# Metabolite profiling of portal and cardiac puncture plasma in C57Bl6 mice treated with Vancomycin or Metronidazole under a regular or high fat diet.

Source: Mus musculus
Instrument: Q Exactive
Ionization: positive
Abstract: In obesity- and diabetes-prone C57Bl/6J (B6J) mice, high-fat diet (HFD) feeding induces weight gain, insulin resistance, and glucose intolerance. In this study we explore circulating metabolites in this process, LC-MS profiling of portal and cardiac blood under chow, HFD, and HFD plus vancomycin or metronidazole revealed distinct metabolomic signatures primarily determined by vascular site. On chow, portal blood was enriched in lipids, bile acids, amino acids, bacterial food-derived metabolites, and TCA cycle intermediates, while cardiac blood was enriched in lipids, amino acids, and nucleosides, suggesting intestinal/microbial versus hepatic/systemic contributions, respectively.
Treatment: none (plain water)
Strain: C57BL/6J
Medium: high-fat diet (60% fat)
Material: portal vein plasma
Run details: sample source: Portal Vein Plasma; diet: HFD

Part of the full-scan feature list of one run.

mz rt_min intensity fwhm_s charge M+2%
121.087 6.40 3.3e5 3 - -
561.327 6.41 4.3e5 5 1 -
220.062 6.41 2.4e5 3 - -
427.074 6.41 2.0e5 5 - -
121.064 6.41 1.1e6 4 - -
141.000 6.41 3.1e5 12 - -
607.140 6.41 2.5e5 4 - -
615.131 6.41 1.9e5 2 1 -
316.209 6.41 1.8e5 2 - -
128.106 6.42 1.7e5 2 - -
261.129 6.42 1.6e5 6 - -
425.078 6.42 2.0e6 4 1 -
217.103 6.42 2.9e5 8 - -
128.081 6.42 2.1e5 2 - -
406.095 6.42 1.8e5 3 - -
480.306 6.42 2.1e6 3 1 -
468.305 6.42 2.0e5 2 - -
244.226 6.43 3.0e5 3 - -
258.190 6.43 2.6e5 3 - -
124.086 6.43 4.8e5 17 - -
512.464 6.43 2.3e5 3 - -
308.192 6.43 2.0e5 2 - -
447.060 6.43 1.6e5 4 - -
648.374 6.43 1.6e5 4 - -
246.015 6.44 1.1e6 6 1 -
272.231 6.44 2.5e5 3 - -
123.091 6.44 1.8e5 6 - -
689.448 6.44 1.5e5 3 - -
264.050 6.45 6.0e5 3 - -
500.272 6.45 3.8e5 3 1 -
277.174 6.45 2.2e5 3 - -
711.266 6.45 1.7e5 2 - -
768.546 6.45 1.6e5 1 1 -
315.135 6.45 1.4e6 3 1 6
300.199 6.45 2.1e5 9 - -
285.288 6.45 1.9e5 2 - -
443.295 6.46 1.5e6 4 1 -
476.272 6.46 7.8e5 3 1 -
385.376 6.46 3.2e5 3 - -
220.135 6.46 1.9e5 3 - -
762.459 6.47 4.4e5 3 1 -
441.279 6.47 4.0e5 3 1 -
206.054 6.47 1.7e5 3 - -
639.331 6.47 7.5e5 3 1 -
77.293 6.48 3.4e5 3 - -
120.080 6.48 1.5e6 3 - -
410.292 6.48 4.5e5 6 - -
617.349 6.49 5.6e5 3 1 -
661.313 6.49 1.9e5 3 1 -
786.591 6.49 1.6e5 5 - -
353.142 6.49 8.4e5 4 1 -
409.288 6.50 1.9e6 6 - -
90.275 6.50 2.2e5 3 - -
171.148 6.50 6.2e5 17 1 -
264.194 6.50 2.5e5 2 - -
367.267 6.50 2.0e5 4 - -
283.173 6.50 1.6e5 2 - -
156.137 6.50 2.5e5 3 - -
156.101 6.51 5.3e5 5 - -
87.055 6.51 1.7e5 5 - -
254.196 6.51 1.7e5 3 - -
86.096 6.51 2.1e5 5 - -
128.106 6.52 5.3e5 5 - -
230.063 6.52 1.8e5 2 - -
449.282 6.52 1.9e6 6 1 -
394.182 6.52 8.3e5 6 1 -
102.127 6.52 8.1e5 14 - -
100.111 6.52 6.7e5 4 1 -
171.185 6.52 6.1e5 18 1 -
146.153 6.52 3.8e5 3 - -
106.823 6.52 3.4e5 6 - -
218.047 6.52 2.3e5 3 - -
272.206 6.53 9.4e5 5 1 -
101.070 6.53 7.6e5 11 - -
214.154 6.53 6.8e5 5 2 -
427.276 6.53 5.4e5 3 - -
173.077 6.53 3.2e5 4 - -
204.038 6.53 2.8e5 2 - -
204.039 6.53 2.7e5 5 - -
365.114 6.53 3.1e5 3 - -
240.179 6.53 1.7e5 3 - -
90.976 6.54 4.3e5 8 - -
396.179 6.54 2.8e5 6 - -
399.305 6.54 9.3e5 3 1 -
217.103 6.55 2.1e5 5 - -
357.345 6.55 1.6e5 3 - -
115.069 6.56 1.7e6 2 - -
102.127 6.56 9.0e5 4 - -
200.073 6.56 7.2e5 3 1 -
201.068 6.56 4.4e5 3 - -
158.153 6.56 2.0e5 4 - -
473.208 6.56 1.7e5 2 1 -
520.330 6.57 1.0e6 3 - -
456.402 6.57 2.1e5 3 - -
115.069 6.57 2.6e6 3 1 -
790.566 6.57 1.8e6 3 1 -
86.071 6.57 3.1e5 3 - -
289.045 6.58 4.2e5 3 - -
160.132 6.58 3.6e5 3 - -
291.043 6.58 1.7e5 3 - -
790.603 6.58 1.0e6 3 1 10
115.063 6.58 6.4e5 3 1 -
521.333 6.58 3.3e5 3 1 -
376.164 6.58 2.9e5 4 - -
354.182 6.59 1.8e6 3 1 6
249.105 6.59 8.5e5 3 1 -
489.222 6.59 4.1e5 3 1 -
467.240 6.59 1.8e5 2 - -
155.081 6.59 1.6e5 3 - -
766.603 6.59 3.4e5 3 1 13
454.386 6.59 2.2e5 3 1 -
766.568 6.60 2.0e6 3 1 -
604.350 6.60 9.0e5 5 1 -
340.282 6.60 1.6e5 2 - -
173.070 6.60 6.1e5 3 1 -
415.300 6.60 4.4e5 3 - -
86.948 6.62 5.5e5 1 - -
89.617 6.62 2.8e5 3 - -
794.598 6.62 2.3e6 5 1 -
427.386 6.62 2.2e5 3 1 -
89.615 6.62 2.0e5 3 - -
792.582 6.64 1.6e6 4 1 -
448.339 6.64 1.6e5 3 - -
87.062 6.64 1.8e6 1 1 -
87.173 6.64 3.6e5 1 - -
146.092 6.64 2.0e5 4 - -
796.576 6.65 2.1e6 4 1 -
792.545 6.65 4.2e5 3 1 -
146.059 6.65 2.8e5 3 - -
249.059 6.65 1.8e5 3 - -
87.061 6.65 2.8e6 3 - -
87.060 6.65 2.1e6 2 - -
796.612 6.65 1.1e6 4 1 12
87.171 6.65 3.8e5 3 - -
227.077 6.65 2.6e5 2 - -
794.560 6.65 2.4e5 5 1 -
428.371 6.66 1.0e6 3 1 -
159.091 6.66 6.5e5 3 - -
195.638 6.66 4.0e5 3 - -
157.075 6.66 2.1e5 3 - -
195.889 6.66 1.7e5 2 - -
237.085 6.66 1.9e5 3 - -
206.093 6.66 1.6e5 3 - -
140.999 6.67 2.0e5 5 - -
778.531 6.67 2.9e5 3 1 -
196.141 6.67 1.6e5 2 - -
798.589 6.68 5.6e5 4 1 -
234.068 6.68 4.8e5 2 - -
426.355 6.68 1.7e6 3 1 -
768.546 6.68 4.6e5 3 1 -
87.174 6.69 1.5e6 3 - -
742.570 6.69 6.4e5 3 1 -
362.295 6.69 1.6e5 2 - -
87.508 6.69 2.7e6 3 - -
87.173 6.69 9.3e5 4 - -
787.520 6.69 6.2e5 3 - -
196.646 6.69 5.9e5 3 - -
87.619 6.69 5.1e5 3 - -
301.119 6.69 4.3e5 3 - -
196.897 6.69 2.1e5 3 - -
209.091 6.70 3.2e5 3 - -
787.499 6.70 2.2e5 1 - -
87.733 6.70 2.2e5 2 - -
84.282 6.70 1.7e6 1 - -
770.561 6.70 6.2e5 5 - -
87.619 6.70 5.0e5 2 - -
87.622 6.70 4.7e5 3 - -
117.065 6.70 3.7e5 3 - -
787.535 6.70 3.1e5 1 - -
754.531 6.71 2.5e5 3 - -
771.598 6.72 1.8e5 5 - -
791.617 6.72 4.3e5 4 - -
771.565 6.72 3.2e5 4 - -
84.618 6.72 8.7e5 1 - -
84.059 6.72 2.3e5 5 - -
178.133 6.72 1.9e5 2 - -
775.596 6.73 5.1e5 4 1 -
84.729 6.73 1.9e5 4 - -
84.617 6.74 5.1e5 4 - -
84.507 6.74 2.3e6 2 - -
424.339 6.74 3.4e5 4 - -
184.072 6.75 1.3e6 12 - -
84.505 6.75 8.3e5 4 - -
781.045 6.75 2.4e5 6 - -
159.968 6.75 1.7e5 4 - -
84.619 6.75 1.0e6 3 - -
189.639 6.75 8.2e5 5 2 -
189.889 6.75 3.3e5 5 - -
639.878 6.75 1.9e5 5 - -
84.507 6.76 2.2e6 2 - -
270.216 6.76 2.3e5 4 - -
425.284 6.76 2.2e5 2 - -
744.548 6.77 1.9e6 4 1 -
400.339 6.77 2.0e6 3 1 -
744.584 6.77 1.7e6 4 1 -
746.562 6.77 1.3e6 3 1 -
718.568 6.77 6.0e5 4 - -
774.629 6.77 2.9e5 4 - -
730.532 6.78 1.9e6 3 1 -
398.324 6.78 4.1e5 3 1 -
769.551 6.78 2.6e5 3 2 -
763.592 6.78 2.6e6 6 1 4
81.393 6.78 2.0e5 3 - -
81.616 6.79 8.7e5 3 - -
81.615 6.79 5.7e5 2 - -
748.576 6.79 5.5e5 3 1 -
774.556 6.79 3.8e5 3 1 -
84.731 6.79 1.7e5 2 - -
166.085 6.79 2.2e6 1 - -
564.355 6.80 7.8e5 4 1 -
81.728 6.80 4.0e5 3 - -
719.572 6.80 2.4e5 3 - -
720.547 6.80 4.8e5 3 1 13
791.627 6.80 2.9e5 5 1 -
81.727 6.80 2.1e5 3 - -
704.516 6.80 1.6e5 4 1 -
84.283 6.80 2.2e6 1 - -
706.532 6.81 1.5e6 3 1 10
768.543 6.81 2.1e5 3 - -
114.066 6.81 1.9e5 10 - -
720.583 6.81 1.7e6 4 1 -
648.375 6.81 1.4e6 4 1 7
427.300 6.81 2.6e5 12 - -
139.122 6.81 2.3e5 10 - -
742.566 6.81 1.6e5 4 - -
102.127 6.82 9.1e5 3 - -
301.283 6.82 4.3e5 3 1 -
88.075 6.82 3.6e5 4 - -
371.324 6.82 3.5e5 4 1 -
653.330 6.82 2.5e5 4 - -
252.180 6.82 1.8e5 3 - -
176.070 6.82 1.8e5 3 - -
128.130 6.82 1.1e6 1 - -
130.049 6.82 1.8e5 7 - -
173.129 6.83 1.4e6 1 - -
121.083 6.83 1.3e6 2 - -
193.096 6.83 4.5e5 3 1 -
369.121 6.83 2.7e5 3 1 -
722.590 6.83 1.8e5 5 - -
347.140 6.83 6.7e5 4 1 -
81.017 6.83 5.1e5 17 - -
213.062 6.83 3.4e5 3 - -
393.306 6.83 2.4e5 3 1 -
191.080 6.84 5.3e5 4 1 -
272.206 6.84 4.9e5 3 - -
175.139 6.84 2.4e6 1 - -
144.981 6.84 8.7e5 4 1 58
167.083 6.84 4.0e5 3 - -
250.178 6.84 1.5e5 4 - -
221.091 6.84 6.3e5 4 1 -
103.054 6.84 2.3e5 3 - -
243.072 6.84 2.0e5 3 - -
149.059 6.85 8.3e5 3 - -
190.085 6.85 3.3e5 3 - -
172.123 6.85 1.9e5 3 - -
207.112 6.85 1.7e5 4 - -
210.049 6.86 2.5e6 4 1 -
131.048 6.86 5.8e5 3 - -
151.096 6.86 3.1e5 11 - -
118.064 6.86 3.1e5 12 - -
188.067 6.86 3.0e5 2 - -
397.108 6.86 2.0e5 3 1 -
127.124 6.86 1.0e6 3 - -
776.572 6.86 3.0e5 4 1 -
141.000 6.86 2.5e5 13 - -
218.099 6.86 1.1e6 3 1 -
157.109 6.86 2.0e5 3 - -
196.117 6.86 1.7e5 3 - -
405.158 6.87 1.7e5 3 - -
175.133 6.87 1.6e5 3 - -
372.308 6.87 5.6e5 3 1 -
130.158 6.87 4.7e5 5 - -
167.153 6.87 3.3e5 11 - -
370.292 6.88 5.4e5 3 1 -
195.122 6.88 5.3e5 34 1 -
88.112 6.88 3.6e5 3 - -
239.147 6.88 2.3e5 12 - -
130.097 6.90 5.3e5 2 - -
102.127 6.90 1.4e6 2 1 -
128.081 6.90 9.2e5 2 - -
101.070 6.90 8.9e5 7 - -
240.179 6.90 1.6e5 6 1 -
128.130 6.91 9.6e5 1 - -
130.097 6.91 5.8e5 2 1 -
130.086 6.91 2.8e5 4 - -
173.200 6.91 2.8e5 11 1 -
145.169 6.91 2.6e5 11 - -
100.111 6.91 2.4e5 11 1 -
173.077 6.91 3.7e5 5 - -
101.070 6.92 8.3e5 3 - -
143.153 6.92 4.3e5 10 - -
226.950 6.92 3.4e5 4 - -
146.164 6.92 3.4e5 6 1 -
72.080 6.92 2.7e5 2 - -
132.101 6.92 2.4e5 7 - -
286.222 6.92 4.9e5 3 1 -
128.081 6.93 1.1e6 3 1 -
124.086 6.93 3.9e5 9 1 -
83.060 6.93 3.3e5 10 - -
158.153 6.94 4.1e5 3 1 -
72.080 6.94 1.6e6 1 - -
136.075 6.94 2.2e6 1 - -
347.297 6.94 6.9e5 3 1 -
115.122 6.94 1.7e5 9 - -
155.010 6.95 4.7e5 3 - -
74.060 6.95 2.9e5 3 - -
147.043 6.95 2.1e5 2 - -
274.095 6.95 2.4e5 3 - -
187.021 6.95 2.2e5 13 - -
128.070 6.95 1.6e5 2 - -
366.278 6.96 1.9e5 4 - -
609.382 6.96 1.6e5 5 - -
151.130 6.96 2.3e5 3 - -
123.043 6.97 6.4e5 3 - -
100.075 6.97 2.9e5 10 - -
159.972 6.97 2.7e5 3 - -
429.098 6.97 2.4e5 2 - -
183.077 6.97 1.6e5 3 - -
226.043 6.97 1.9e6 4 1 -
234.156 6.97 1.5e6 6 - -
608.381 6.97 5.2e5 4 - -
147.043 6.97 4.0e5 2 - -
396.184 6.97 3.0e5 2 - -
150.127 6.98 1.8e6 4 - -
194.127 6.98 7.0e5 3 - -
154.122 6.98 5.3e5 3 - -
119.048 6.98 3.3e5 2 - -
639.895 6.98 2.4e5 3 - -
365.276 6.98 7.4e5 4 - -
173.152 6.98 6.9e5 3 - -
613.335 6.98 4.2e5 3 1 -
697.355 6.98 7.2e5 3 1 -
209.104 6.99 3.1e5 6 - -
261.129 6.99 2.5e5 4 - -
126.054 6.99 2.0e5 13 - -
346.704 7.00 3.1e5 3 - -
362.017 7.00 2.2e5 5 - -
294.030 7.00 1.9e5 2 - -
136.021 7.00 1.6e5 12 - -
193.142 7.00 2.1e5 2 - -
692.400 7.01 1.0e6 4 1 -
355.217 7.01 4.1e5 4 2 -
135.101 7.01 2.5e5 24 - -
195.137 7.01 2.4e5 2 - -
80.024 7.01 2.2e5 35 - -
391.281 7.01 2.1e5 37 - -
87.055 7.01 2.3e5 4 - -
235.159 7.01 2.0e5 5 - -
229.201 7.01 1.8e5 4 - -
185.164 7.02 9.1e5 3 1 -
90.976 7.03 5.3e5 27 - -
226.950 7.03 5.2e5 5 - -
203.222 7.03 3.7e5 11 1 -
130.108 7.03 2.4e5 5 - -
158.963 7.03 2.1e5 5 - -
146.164 7.03 3.0e5 5 - -
139.122 7.03 2.3e5 13 - -
101.070 7.04 9.6e5 3 1 -
173.077 7.04 4.6e5 4 1 -
143.153 7.04 4.0e5 20 - -
217.103 7.04 3.4e5 4 - -
102.127 7.05 1.4e6 19 - -
160.107 7.05 7.5e5 2 - -
81.017 7.05 4.2e5 2 - -
116.081 7.06 7.9e5 3 1 -
90.091 7.06 3.6e5 4 - -
146.979 7.06 2.1e5 5 - -
130.086 7.06 1.2e6 4 1 -
173.200 7.06 2.6e5 5 - -
783.566 7.06 1.7e5 9 - -
72.080 7.06 1.6e5 3 - -
192.158 7.07 6.0e5 4 - -
144.981 7.07 3.9e5 6 - -
81.017 7.07 3.7e5 12 - -
151.096 7.07 2.9e5 22 - -
780.544 7.07 2.4e5 3 1 -
312.038 7.08 3.7e5 4 1 -
237.085 7.09 5.3e5 4 1 -
244.051 7.09 2.5e5 5 1 -
173.127 7.10 2.7e5 4 - -
329.140 7.10 5.7e5 4 1 -
482.216 7.10 2.7e5 3 1 -
397.127 7.10 2.6e5 3 1 -
87.099 7.11 9.8e5 2 - -
118.097 7.11 2.6e5 4 - -
797.645 7.14 2.2e5 5 - -
104.052 7.14 5.2e5 1 - -
783.630 7.15 8.9e5 5 1 -
189.086 7.15 5.4e5 5 1 -
87.292 7.15 2.4e5 2 - -
799.661 7.16 1.1e6 6 - -
652.406 7.16 3.9e5 5 1 12
377.230 7.16 1.2e6 4 - -
211.068 7.16 2.1e5 5 - -
130.086 7.17 1.6e6 4 1 -
87.293 7.17 2.4e5 3 - -
170.024 7.17 1.9e5 6 - -
405.116 7.17 1.8e5 3 1 -
87.291 7.17 1.6e5 5 - -
736.426 7.17 7.5e5 4 1 12
